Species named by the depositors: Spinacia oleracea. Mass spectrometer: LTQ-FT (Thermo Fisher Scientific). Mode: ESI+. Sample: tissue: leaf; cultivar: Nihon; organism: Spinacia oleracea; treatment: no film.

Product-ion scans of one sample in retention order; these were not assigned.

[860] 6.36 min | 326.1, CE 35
mz	Intensity
162.9	5.3
253.9	4.5
268.2	23.5
269.2	100.0
270.1	6.6
271.1	4.8
272.1	5.2
282.0	21.5
288.8	11.2
289.9	36.2

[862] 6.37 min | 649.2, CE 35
mz	Intensity
241.0	31.3
270.9	84.3
325.0	100.0

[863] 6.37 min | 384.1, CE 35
mz	Intensity
270.9	4.6
288.9	13.0
324.9	100.0

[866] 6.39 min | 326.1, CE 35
mz	Intensity
163.1	4.3
164.0	5.3
254.1	5.8
268.1	20.9
269.2	100.0
270.2	7.6
271.9	6.5
282.1	16.1
289.0	8.0
289.9	20.5

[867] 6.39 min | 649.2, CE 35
mz	Intensity
253.1	41.6
307.3	51.4
325.0	100.0
397.0	97.3
466.3	46.1
486.6	97.4
603.3	54.3
612.8	51.4

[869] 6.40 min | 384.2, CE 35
mz	Intensity
288.8	11.4
324.9	100.0

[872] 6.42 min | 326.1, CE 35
mz	Intensity
163.0	3.0
212.2	4.3
268.2	22.5
269.2	100.0
270.2	9.6
271.1	3.3
272.1	4.1
282.1	17.8
288.9	3.2
289.9	24.0

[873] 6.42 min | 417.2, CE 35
mz	Intensity
145.1	3.1
163.0	22.5
254.9	100.0
324.6	14.9

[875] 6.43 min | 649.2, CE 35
mz	Intensity
271.0	85.9
486.6	100.0

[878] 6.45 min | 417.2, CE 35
mz	Intensity
145.1	5.8
163.1	25.7
254.4	6.9
255.1	100.0
324.8	11.2

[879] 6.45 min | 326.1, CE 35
mz	Intensity
163.4	3.3
268.2	27.1
269.3	100.0
270.3	5.0
282.0	3.8
289.0	7.9
290.0	8.5
308.1	4.0

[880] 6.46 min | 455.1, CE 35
mz	Intensity
275.1	20.6
293.1	100.0
